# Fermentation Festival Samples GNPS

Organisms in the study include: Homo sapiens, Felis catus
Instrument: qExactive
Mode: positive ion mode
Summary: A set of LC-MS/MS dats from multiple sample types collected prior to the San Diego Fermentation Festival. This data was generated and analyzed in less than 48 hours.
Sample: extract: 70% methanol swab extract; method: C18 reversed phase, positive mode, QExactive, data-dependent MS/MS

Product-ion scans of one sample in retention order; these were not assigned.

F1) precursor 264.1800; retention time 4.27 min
107.0341|295
117.0185|633
135.0285|1817
145.0858|9999
155.0700|286
173.0806|1977
191.0914|948
219.1730|221
220.0948|296
247.1535|327

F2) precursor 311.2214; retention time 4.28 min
105.0701|1295
107.0858|3054
109.1014|2478
119.0857|1658
121.1012|2381
123.0804|1294
125.0961|3225
131.0853|1523
133.1011|2241
135.0803|1199
135.1167|1417
145.1009|1573
147.1167|1456
149.0959|3193
159.1165|1271
163.1116|1412
177.1270|1193
219.0537|2883
247.2060|1171
275.1999|9999
293.2104|8944
311.2208|1296

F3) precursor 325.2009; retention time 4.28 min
105.0701|1763
107.0859|3217
109.1015|2595
123.0807|2859
125.0961|3823
133.1012|2118
135.0804|2057
137.0959|9091
149.0958|2198
151.0756|2208
153.0910|1809
163.0750|2431
165.0906|1822
191.1064|5131
197.0781|2627
205.1221|6005
209.1171|4338
223.1322|2285
261.1844|4033
271.1681|2224
289.1792|9999
307.1899|3901

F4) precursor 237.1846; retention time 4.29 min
105.0699|1549
107.0857|3369
109.0649|2676
109.1013|2407
119.0859|1169
121.1012|2152
123.0804|836
123.1171|1625
125.0959|1280
127.1118|6869
133.1010|4216
135.1165|1097
143.1066|939
145.1011|2405
151.1116|9999
155.1065|1853
159.1167|940
177.1639|842
179.1065|1612
201.1643|1168
219.1732|1050
237.1844|1407

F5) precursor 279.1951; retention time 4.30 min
107.0857|2932
109.1014|7123
119.0855|1909
121.1012|3481
123.0804|1525
123.1169|5483
125.0597|1556
131.0854|1765
133.1010|1813
135.0803|2040
135.1166|2732
137.1324|2030
145.1009|1886
147.1166|1948
149.0232|9999
149.1323|2030
151.1116|4868
159.1167|1775
163.1116|3076
173.1326|1704
261.1846|2903
279.1945|3781

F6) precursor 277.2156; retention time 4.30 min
105.0703|1868
107.0858|4553
109.1014|3082
119.0856|2211
121.1013|5662
123.1169|1167
125.0961|2424
131.0858|1267
133.1011|2903
135.1168|5463
137.0596|1319
145.1012|1679
147.1167|2407
149.1323|4326
159.1169|1739
161.1323|1521
163.1113|1777
163.1480|1483
235.1688|4563
241.1951|1328
259.2054|1815
277.2156|9999

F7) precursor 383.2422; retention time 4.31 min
107.0856|4211
109.1015|4609
111.0807|2727
119.0855|3017
121.1014|4814
123.0807|3859
125.0962|4936
129.0546|3725
133.1010|2746
139.1114|2710
143.0699|3723
147.1163|3320
149.0957|4235
151.1118|3208
163.1117|2580
193.1223|4487
207.1372|3315
235.1324|2690
291.1953|9174
309.1691|6386
365.2309|3161
383.2421|9999

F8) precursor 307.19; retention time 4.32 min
107.0494|1034
107.0858|1413
109.1015|1355
119.0855|1306
123.0806|1330
125.0961|1866
135.0803|1737
153.0909|1173
159.0803|2824
163.0752|1810
165.0909|1173
177.0910|1119
179.1064|1240
191.1064|9999
205.1220|1996
207.1014|2152
233.1534|1282
243.1741|1992
261.1844|2690
271.1689|2942
289.1794|9579
307.1881|5161

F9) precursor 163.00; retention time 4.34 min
105.0338|4174
116.9663|2168
139.9820|9999

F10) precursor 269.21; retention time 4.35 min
105.0700|1710
107.0858|5872
109.1013|5229
111.0804|2179
113.0963|5340
119.0853|2149
121.1012|9999
123.1169|3595
125.0958|1518
127.1115|1976
133.1009|3079
135.1167|7783
147.1164|2292
149.0959|1634
149.1323|4348
153.1270|1996
159.1166|2024
165.1276|4449
205.1951|4911
215.1788|2353
233.1899|3611
251.2003|3139

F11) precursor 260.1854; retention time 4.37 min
109.0650|1568
127.0754|5644
137.0596|9999
155.0700|4309
173.0806|6850
243.1588|680

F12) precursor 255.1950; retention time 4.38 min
107.0858|9999
109.1014|7123
111.0806|2373
121.1013|5414
123.1170|1426
125.0962|8515
127.1118|1677
133.1011|1435
135.0804|1760
135.1167|3015
141.0910|5693
145.1013|1705
153.0914|3493
181.0855|5527
189.1122|2929
191.1793|2024
195.1385|2413
201.1634|2810
209.1177|1550
209.1897|2328
219.1742|2264
237.1844|5043

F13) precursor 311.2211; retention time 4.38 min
107.0859|3486
109.1014|4416
119.0857|2098
121.1013|3066
125.0962|5571
127.1118|4087
131.0855|1795
133.1012|1915
135.1168|1970
137.0960|1786
139.1116|2077
147.1167|2097
149.0962|2424
151.1116|1909
155.1066|3774
163.1116|2976
165.1274|2634
209.1170|6308
237.1118|4848
257.1895|1833
275.2000|9999
293.2105|7626

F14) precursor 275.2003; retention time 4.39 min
105.0701|2243
107.0493|1454
107.0857|1372
109.1015|1036
117.0704|690
119.0856|2160
121.1012|657
131.0855|1235
133.1011|2314
135.0806|593
145.1010|1343
147.1167|2336
149.0960|2258
159.1167|1321
161.1321|971
163.1118|889
173.1323|1019
177.1270|597
187.1116|673
229.1951|751
257.1893|1421
275.2000|9999

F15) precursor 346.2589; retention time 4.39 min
107.0858|2029
109.1013|3049
119.0856|1433
121.1013|2424
123.0806|1504
125.0963|3701
127.1118|1637
131.0851|1086
133.1011|1643
135.1166|1495
139.1116|2658
149.0957|1369
151.1116|1394
155.1065|3606
163.1113|1975
173.1171|1202
189.1118|1726
195.1376|1192
251.2004|1384
275.2000|2531
293.2107|9999
311.2205|1422

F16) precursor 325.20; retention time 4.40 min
105.0704|4567
107.0858|7875
109.1015|6972
119.0854|6210
121.1013|6244
123.0803|6493
125.0960|6352
133.1012|4931
135.1167|4616
137.0960|6230
139.1112|4921
145.1013|5488
149.0958|6113
153.0907|4516
155.1064|5336
163.1117|4887
165.0909|4528
233.1532|5336
261.1847|7431
279.1950|6435
289.1792|9999
307.1913|8695

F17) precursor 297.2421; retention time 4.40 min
107.0858|5742
109.1014|9999
113.0962|4379
119.0855|1688
121.1013|6479
123.1168|4763
125.0961|3911
131.0856|2049
133.0649|1887
133.1011|3601
135.1167|6904
137.1323|2462
147.1167|2773
149.1322|3313
153.1271|2856
159.1167|1915
161.1324|1753
173.1323|2717
237.0903|2805
243.2101|2368
261.2209|4472
279.2315|6938

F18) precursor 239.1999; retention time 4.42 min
105.0338|1988
105.0703|702
107.0858|863
109.1014|3986
111.1171|804
119.0855|1324
121.1013|1251
123.0805|1559
123.1168|2213
133.1011|1727
135.1170|691
137.0961|1074
137.1323|1053
147.1165|1548
151.1110|596
161.1322|810
163.0751|1230
193.1947|522
203.1793|3105
211.2054|9999
221.1541|726
221.1894|1297

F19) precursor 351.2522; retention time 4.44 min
105.0702|6562
107.0858|9120
109.1013|6992
119.0857|7455
121.1012|5885
125.0962|4930
133.1012|7508
135.1167|5442
145.1012|2943
147.1166|8168
149.1324|4378
151.1116|4834
161.1323|7474
171.1162|2516
175.1479|5036
185.1325|3182
195.0994|3410
231.2104|2979
241.1950|3456
259.2051|6985
277.2155|9999
351.2524|5191

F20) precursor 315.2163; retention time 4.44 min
107.0857|3303
109.1014|6327
113.0963|3100
121.1012|9999
123.1169|2356
125.0958|2231
133.1010|1654
135.1167|3527
139.1115|5707
149.0597|1894
149.0957|2071
149.1325|2934
167.1063|2851
185.1170|2146
205.1948|4306
215.1792|2380
233.1895|6230
251.2001|6181
261.1841|2409
279.1949|3235
297.2069|2492
315.2187|1644

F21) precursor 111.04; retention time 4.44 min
111.0443|3601
111.0807|9999
111.0918|1433

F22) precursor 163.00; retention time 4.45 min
105.0338|4440
116.9663|2158
139.9820|9999

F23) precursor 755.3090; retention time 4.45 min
105.0701|373
117.0699|370
129.0699|420
131.0851|579
143.0856|415
155.0848|358
157.1011|281
167.0852|333
169.1007|496
195.1166|1438
235.1484|370
253.1582|3330
313.1791|1341
335.1615|595
373.2000|348
395.1819|1516
455.2030|2763
515.2247|4194
575.2452|6801
635.2662|9999
695.2877|7050
755.3035|1780

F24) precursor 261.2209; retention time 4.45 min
105.0702|655
107.0856|923
109.1012|971
121.1013|1715
131.0852|780
133.1010|1059
135.1167|1621
145.1010|948
147.1165|1424
149.0231|1135
149.1323|1016
159.1170|1201
161.1320|1081
163.1115|3798
173.1323|895
175.1477|1079
177.1275|1045
187.1484|732
191.1430|679
205.1583|673
243.2104|4338
261.2208|9999

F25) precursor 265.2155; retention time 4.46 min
105.0701|1813
107.0859|4419
109.1014|9999
119.0856|2081
121.1012|4799
123.1169|8529
131.0855|1919
133.1012|2881
135.0800|1640
135.1167|4360
137.0962|1710
137.1325|2510
145.1011|1835
147.1166|2236
149.0958|2531
149.1327|2423
151.1117|1824
159.1169|2267
173.1328|2328
247.1676|2353
247.2053|2780
265.2157|9237

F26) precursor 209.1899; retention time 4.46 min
107.0858|2580
109.1013|2004
111.0805|1153
121.1011|2143
123.0807|1105
123.1169|781
125.0960|3105
131.0852|767
133.1010|850
135.1167|3496
149.0598|982
149.1324|1318
151.1115|1805
153.1272|5717
163.1118|958
163.1475|765
167.1427|1106
173.1321|840
191.1063|729
191.1429|984
191.1803|902
209.1897|9999

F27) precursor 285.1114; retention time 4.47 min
105.0338|2688
125.0963|213
149.0596|9999
151.1116|224
163.0751|4943
171.0801|267
249.1844|248
267.1961|337

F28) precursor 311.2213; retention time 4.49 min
107.0858|3176
109.1015|4780
111.0807|3664
119.0857|2484
121.1013|3632
123.0805|2527
125.0962|2445
127.1120|2403
131.0855|2115
133.1012|6435
135.1167|3823
137.0959|5400
151.1116|3081
155.1064|3415
159.1166|5053
163.1115|4228
177.1272|3371
229.1952|2780
247.2052|2722
257.1895|3740
275.2000|9999
293.2100|5722

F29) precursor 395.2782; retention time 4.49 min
105.0700|1133
107.0857|1624
109.0651|946
109.1012|1300
119.0857|1132
121.1012|985
125.0959|1758
131.0857|1037
133.1010|1503
135.0806|949
145.1007|882
147.1172|1103
165.1271|4256
173.1322|926
177.1272|1189
191.1431|1944
195.0994|1429
205.1589|911
209.1160|967
261.2210|3299
303.2312|9999
335.2188|1495

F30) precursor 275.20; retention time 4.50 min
105.0702|2269
107.0493|953
107.0855|1053
109.1014|1443
119.0855|1957
121.1013|1202
131.0854|1343
133.1011|3029
145.1008|1604
147.1166|2463
159.1166|2356
161.0956|1344
161.1324|957
163.1114|1433
173.1324|931
177.1269|1405
187.1112|987
201.1269|871
211.2056|2334
229.1946|1141
257.1895|3115
275.1999|9999

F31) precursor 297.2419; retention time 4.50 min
107.0857|6376
109.1015|9496
111.0807|3122
119.0855|2241
121.1013|9999
123.1169|3545
125.0962|3672
127.1118|6591
133.1011|2239
135.1167|9252
137.1323|2436
149.1323|7045
161.1323|2563
163.1117|2832
163.1482|1836
167.1426|1911
173.1321|2095
177.1268|1839
233.2257|4074
243.2101|3408
261.2207|5039
279.2311|5283

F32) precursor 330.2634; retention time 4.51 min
105.0702|973
107.0857|2568
109.1014|1417
119.0855|1330
121.1012|1405
125.0961|8827
133.1010|2187
135.0803|1012
135.1168|2163
143.1068|893
145.1013|805
149.1324|1065
151.1116|5219
153.0908|1133
161.1323|3960
163.1115|2749
171.1016|3249
179.1428|3083
189.1119|8959
241.1947|1283
259.2054|1676
277.2157|9999

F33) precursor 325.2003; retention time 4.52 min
107.0858|4201
109.1014|6699
119.0857|3405
121.1013|4338
133.1012|2878
135.1167|5698
137.0959|4917
145.1012|2617
149.0959|3711
149.1324|2956
151.0752|9999
155.1065|3288
159.1165|2910
163.1115|2702
173.1170|3130
179.1065|9857
193.1221|8139
215.1793|5556
233.1896|3398
261.1847|2937
289.1798|5273
325.1976|2571

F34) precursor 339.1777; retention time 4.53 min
107.0857|458
109.1014|350
119.0856|476
121.1013|429
123.1167|316
125.0963|396
133.1011|381
135.0802|321
135.1169|303
137.0958|316
149.0962|309
151.1113|505
159.1167|342
163.1119|336
169.0836|572
205.1221|369
211.0938|9999
223.1324|340
303.1948|464
303.2314|464
321.2049|370
339.1772|2810

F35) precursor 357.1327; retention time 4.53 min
105.0338|2553
109.1015|289
119.0493|230
125.0962|202
147.0439|5112
149.0596|9999
191.0700|7050
223.1321|204
339.1911|232

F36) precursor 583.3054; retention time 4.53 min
107.0854|107
125.0961|425
149.0957|89
153.0904|101
169.0827|214
175.0963|161
183.0991|641
189.1120|331
197.0783|558
211.0938|1230
213.1116|445
227.1270|901
229.0733|103
245.1369|182
249.1082|304
373.2191|272
387.2332|93
395.2034|3408
409.2177|1774
423.1964|1210
437.2116|540
583.3053|9999

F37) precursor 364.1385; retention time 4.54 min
105.0338|5429
149.0596|9999
181.0493|3801

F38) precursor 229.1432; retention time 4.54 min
109.1014|9999
111.0808|384
113.0599|458
119.0856|895
137.0960|641
155.1065|1498
173.1172|2323
229.1429|3693

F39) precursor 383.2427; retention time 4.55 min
107.0493|2320
107.0859|3713
109.1014|5488
119.0857|2093
121.1014|2153
123.0805|3996
125.0962|2561
131.0854|2707
137.0962|2389
147.1165|2551
149.0956|2189
151.0754|2158
151.1116|8139
175.1114|6904
177.0911|2710
179.1067|7465
193.1222|9857
245.1897|9999
273.1851|3906
291.1952|8110
365.2313|2391
383.2404|3269

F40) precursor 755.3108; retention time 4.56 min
129.0697|345
131.0858|512
143.0855|377
145.1011|361
147.0802|344
155.0852|365
167.0853|347
169.1003|435
193.1004|361
195.1168|1115
235.1479|554
253.1582|1966
271.1689|473
313.1793|1324
373.2015|493
395.1822|1465
455.2031|2795
515.2247|4343
575.2452|8144
635.2662|9999
695.2876|6689
755.3074|1806

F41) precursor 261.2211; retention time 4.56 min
107.0858|1079
109.1014|1284
119.0856|967
121.1012|2727
131.0852|1171
133.1012|2375
135.1167|2025
145.1008|1645
147.1168|1676
149.0233|1910
149.0960|4716
149.1326|844
159.1166|1328
161.1324|3064
163.1117|1474
173.1324|1398
177.1269|1027
187.1479|871
191.1429|840
233.2263|815
243.2103|5751
261.2209|9999

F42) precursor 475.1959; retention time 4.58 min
105.0338|2005
117.0911|389
149.0235|727
149.0596|9999
163.0751|1531
193.0857|676
355.1642|262
415.1859|490

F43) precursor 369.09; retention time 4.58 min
105.0338|1307
109.1014|549
149.0596|3896
157.0257|242
217.0469|9999
229.1433|431
277.2164|348

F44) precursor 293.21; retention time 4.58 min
105.0702|3039
107.0858|4231
109.1013|3178
119.0855|3674
121.1013|3750
123.0805|2264
131.0854|2512
133.1011|3266
135.1169|2499
137.0960|8769
145.1011|2951
147.1168|3144
149.0959|5317
151.1117|7695
159.1166|2973
163.1114|6991
165.1272|2512
177.1275|3325
223.1325|4628
257.1892|2191
275.2002|9066
293.2101|9999

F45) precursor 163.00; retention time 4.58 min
105.0338|6557
116.9664|2272
139.9821|9999

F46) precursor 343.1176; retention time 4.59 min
105.0338|1687
109.1013|271
125.0600|242
127.1116|202
133.0284|3672
143.0701|649
149.0596|9999
163.0752|271
177.0544|1802

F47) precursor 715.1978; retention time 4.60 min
105.0341|423
137.0597|216
145.0283|508
149.0595|1629
177.0543|1776
217.0469|9999
369.0935|568

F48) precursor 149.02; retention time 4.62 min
105.0338|9999
121.0286|2117
149.0233|5501

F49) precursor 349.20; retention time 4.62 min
105.0338|552
109.1017|323
111.1168|336
121.1011|334
145.1012|334
149.0592|369
149.0957|342
151.0960|404
189.0891|335
211.0935|502
247.1305|436
275.1250|9999
331.1891|1534
331.2269|277
349.1977|5888

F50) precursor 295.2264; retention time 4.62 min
105.0702|2873
107.0858|5927
109.1014|5605
111.0808|1705
119.0856|3823
121.1013|4148
123.1168|2145
125.0961|6054
133.1010|3896
135.1167|4057
137.0960|2035
139.1116|1858
147.1167|3420
149.1322|2697
151.1117|3921
161.1323|2470
163.1116|1843
175.1117|2151
193.1220|2026
221.1170|3232
259.2055|2414
277.2157|9999

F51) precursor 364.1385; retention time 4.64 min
105.0338|4631
109.1014|665
123.1173|221
133.0857|248
149.0596|9999
151.0966|443
179.1796|503
181.0492|2946
197.1896|1435
201.1478|891

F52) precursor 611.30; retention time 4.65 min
125.0962|329
189.1124|396
197.0783|1243
211.0938|2810
213.1114|485
225.1081|139
227.1273|1247
249.1080|211
367.2073|115
385.1770|175
401.2141|183
415.2282|171
423.1973|5351
437.2142|2856
451.2260|222
593.3206|229
611.2992|9999

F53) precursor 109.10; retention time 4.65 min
107.0858|583
109.1014|9999

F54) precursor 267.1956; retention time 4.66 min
105.0704|563
107.0494|1207
107.0858|4145
109.0652|749
109.1012|1267
111.0807|683
119.0861|852
121.1014|936
123.0806|551
123.1170|709
125.0961|9999
133.1013|1400
137.0963|683
141.0908|974
147.1163|1020
151.1117|899
153.0909|552
209.1173|614
211.0571|720
221.1893|915
249.1849|1366
267.1948|718

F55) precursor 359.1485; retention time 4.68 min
105.0337|5869
107.0494|314
121.0285|7953
163.0751|8256
179.0700|9999

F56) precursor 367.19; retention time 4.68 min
134.9839|283
152.9945|1474
162.9788|1623
180.9894|9999
198.9999|445
237.0520|401
275.1998|332
293.2104|554

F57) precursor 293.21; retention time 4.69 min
105.0701|1942
107.0857|2622
109.1013|2219
119.0857|2095
121.1012|1936
123.0804|1997
131.0857|1716
133.1011|2300
137.0960|1727
145.1010|2033
147.1164|1570
149.0960|3574
151.1116|9687
159.1165|1609
161.0958|1889
163.1116|3801
165.1270|1711
177.1273|3181
247.2057|1521
257.1895|1647
275.2003|5610
293.2103|9999

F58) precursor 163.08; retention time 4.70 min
105.0338|9999
116.9663|2060
139.9820|8090

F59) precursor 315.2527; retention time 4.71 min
107.0858|3806
109.1014|9999
113.0963|7660
119.0855|2505
121.1013|3947
123.1169|3952
131.0857|1710
133.1010|5161
135.1166|3952
137.0961|1943
137.1322|3657
147.1167|5605
149.1324|3940
155.1062|1996
161.1323|2361
163.1480|1871
165.1271|2236
167.1428|1743
173.1319|1940
243.2101|3054
261.2208|3313
279.2314|9823

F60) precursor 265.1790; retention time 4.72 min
105.0700|943
107.0858|738
109.0652|497
109.1014|968
121.0648|479
121.1013|865
131.0855|524
133.1010|515
135.0439|648
135.0802|605
135.1167|546
145.1010|536
147.1165|298
149.0959|486
163.1117|528
165.0909|769
191.1062|1071
205.1949|543
209.1167|1638
219.1739|1229
247.1684|563
265.1789|9999
